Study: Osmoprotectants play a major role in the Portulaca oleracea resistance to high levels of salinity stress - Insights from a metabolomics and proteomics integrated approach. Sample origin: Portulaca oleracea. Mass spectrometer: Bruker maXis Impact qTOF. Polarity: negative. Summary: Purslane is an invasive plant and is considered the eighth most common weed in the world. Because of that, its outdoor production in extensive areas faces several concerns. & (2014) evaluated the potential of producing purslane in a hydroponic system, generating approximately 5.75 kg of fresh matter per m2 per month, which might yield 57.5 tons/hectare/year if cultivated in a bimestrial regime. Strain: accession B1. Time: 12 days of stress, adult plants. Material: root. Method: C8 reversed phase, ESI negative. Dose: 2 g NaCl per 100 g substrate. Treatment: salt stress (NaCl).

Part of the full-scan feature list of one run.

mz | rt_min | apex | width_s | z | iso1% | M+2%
895.3 | 0.08 | 1.8e3 | 3 | - | - | -
325.2 | 0.08 | 8.6e2 | 2 | - | - | -
251.0 | 0.08 | 1.2e3 | 3 | - | - | -
590.9 | 0.08 | 1.1e3 | 3 | - | - | -
726.9 | 0.08 | 7.6e2 | 3 | - | - | -
929.3 | 0.09 | 1.7e3 | 4 | - | - | -
316.9 | 0.09 | 1.0e5 | 4 | 1 | 4 | 2
113.0 | 0.09 | 7.2e4 | 4 | 1 | 2 | -
588.9 | 0.09 | 4.2e4 | 4 | - | - | -
792.9 | 0.09 | 2.0e4 | 2 | - | - | -
207.0 | 0.09 | 2.6e3 | 3 | - | - | -
179.0 | 0.09 | 7.0e2 | 3 | - | - | -
249.0 | 0.10 | 8.5e4 | 4 | 1 | 3 | -
384.9 | 0.10 | 7.0e4 | 4 | 1 | 4 | 2
452.9 | 0.10 | 5.8e4 | 4 | 1 | 4 | 2
928.8 | 0.10 | 1.0e4 | 3 | 1 | 15 | -
996.8 | 0.10 | 6.4e3 | 3 | - | - | -
758.9 | 0.10 | 3.2e3 | 3 | - | - | -
963.3 | 0.10 | 1.8e3 | 3 | - | - | -
520.9 | 0.10 | 4.8e4 | 4 | 1 | 5 | 2
656.9 | 0.10 | 2.5e4 | 4 | 1 | 8 | -
181.0 | 0.10 | 2.3e4 | 3 | - | - | -
860.8 | 0.10 | 1.6e4 | 4 | 1 | 11 | -
894.8 | 0.10 | 5.6e3 | 4 | 1 | 18 | -
826.9 | 0.10 | 5.5e3 | 3 | 1 | 19 | -
861.3 | 0.10 | 2.0e3 | 3 | - | - | -
827.4 | 0.10 | 1.9e3 | 3 | - | - | -
793.4 | 0.10 | 1.2e3 | 3 | - | - | -
724.9 | 0.11 | 2.1e4 | 4 | 1 | 7 | -
962.8 | 0.11 | 4.5e3 | 3 | 1 | 18 | -
589.9 | 0.11 | 2.8e3 | 3 | - | - | -
793.9 | 0.11 | 1.9e3 | 3 | 1 | 51 | -
997.3 | 0.11 | 1.4e3 | 2 | - | - | -
759.4 | 0.11 | 8.2e2 | 3 | - | - | -
115.0 | 0.11 | 6.0e2 | 3 | - | - | -
306.9 | 0.12 | 7.6e2 | 2 | - | - | -
97.0 | 0.16 | 9.1e2 | 34 | - | - | -
131.0 | 0.74 | 3.4e3 | 5 | - | - | -
417.9 | 0.74 | 1.2e3 | 4 | - | - | -
500.9 | 0.74 | 1.5e4 | 3 | - | - | -
502.9 | 0.74 | 1.0e4 | 3 | 1 | 41 | 24
614.9 | 0.74 | 4.3e3 | 3 | 1 | 55 | -
616.9 | 0.74 | 3.1e3 | 4 | 1 | 53 | -
303.9 | 0.74 | 2.9e3 | 4 | 1 | 27 | -
844.9 | 0.74 | 9.0e2 | 2 | - | - | -
273.0 | 0.75 | 5.9e4 | 4 | 1 | 25 | 27
159.0 | 0.75 | 1.6e4 | 4 | 1 | 14 | 13
386.9 | 0.75 | 1.5e4 | 3 | 1 | 41 | -
115.0 | 0.75 | 8.4e3 | 4 | 1 | 15 | 19
501.9 | 0.75 | 8.3e3 | 3 | - | - | -
531.9 | 0.75 | 1.5e3 | 3 | 1 | 49 | -
618.9 | 0.75 | 1.1e3 | 3 | - | - | -
728.9 | 0.75 | 1.1e3 | 3 | - | - | -
533.9 | 0.75 | 8.1e2 | 2 | - | - | -
845.9 | 0.75 | 8.1e2 | 1 | - | - | -
388.9 | 0.75 | 6.8e3 | 3 | 1 | 29 | 16
730.9 | 0.75 | 1.2e3 | 3 | 1 | 60 | -
729.9 | 0.75 | 1.1e3 | 2 | - | - | -
277.0 | 0.76 | 1.4e3 | 3 | - | - | -
362.9 | 0.80 | 5.5e3 | 1 | - | - | -
295.0 | 0.80 | 4.9e3 | 1 | - | - | -
227.0 | 0.80 | 4.5e3 | 2 | - | - | -
430.9 | 0.80 | 1.5e3 | 1 | - | - | -
235.9 | 0.80 | 7.2e2 | 3 | - | - | -
876.8 | 0.82 | 1.5e3 | 3 | - | - | -
588.9 | 0.82 | 5.7e3 | 4 | - | - | -
656.9 | 0.82 | 2.3e3 | 4 | - | - | -
318.0 | 0.82 | 1.6e3 | 4 | - | - | -
724.9 | 0.82 | 1.5e3 | 3 | - | - | -
808.8 | 0.83 | 2.3e3 | 3 | - | - | -
792.9 | 0.83 | 1.1e3 | 2 | - | - | -
858.8 | 0.83 | 7.7e2 | 2 | - | - | -
538.9 | 0.83 | 7.4e2 | 3 | - | - | -
470.9 | 0.83 | 7.2e2 | 3 | - | - | -
384.9 | 0.83 | 1.8e4 | 4 | 1 | 6 | -
452.9 | 0.83 | 1.4e4 | 4 | 1 | 7 | -
520.9 | 0.83 | 8.3e3 | 4 | 1 | 8 | -
468.9 | 0.83 | 8.0e3 | 4 | - | - | -
672.9 | 0.83 | 3.6e3 | 3 | - | - | -
740.8 | 0.83 | 2.5e3 | 4 | - | - | -
688.8 | 0.83 | 2.2e3 | 4 | - | - | -
892.8 | 0.83 | 1.9e3 | 3 | - | - | -
348.9 | 0.83 | 1.1e3 | 3 | - | - | -
772.8 | 0.83 | 9.6e2 | 3 | - | - | -
636.8 | 0.83 | 8.3e2 | 3 | - | - | -
944.8 | 0.83 | 8.1e2 | 2 | - | - | -
850.8 | 0.83 | 6.7e2 | 2 | - | - | -
249.0 | 0.84 | 3.9e4 | 4 | 1 | 3 | -
316.9 | 0.84 | 3.9e4 | 4 | - | - | -
113.0 | 0.84 | 3.4e4 | 4 | - | - | -
181.0 | 0.84 | 9.9e3 | 4 | - | - | -
536.9 | 0.84 | 8.3e3 | 4 | - | - | -
332.9 | 0.84 | 7.9e3 | 4 | - | - | -
604.9 | 0.84 | 6.2e3 | 4 | - | - | -
756.8 | 0.84 | 2.1e3 | 4 | - | - | -
824.8 | 0.84 | 2.0e3 | 3 | - | - | -
416.9 | 0.84 | 1.4e3 | 3 | - | - | -
960.8 | 0.84 | 1.1e3 | 3 | - | - | -
400.9 | 0.85 | 7.8e3 | 4 | - | - | -
264.9 | 0.85 | 3.9e3 | 4 | - | - | -
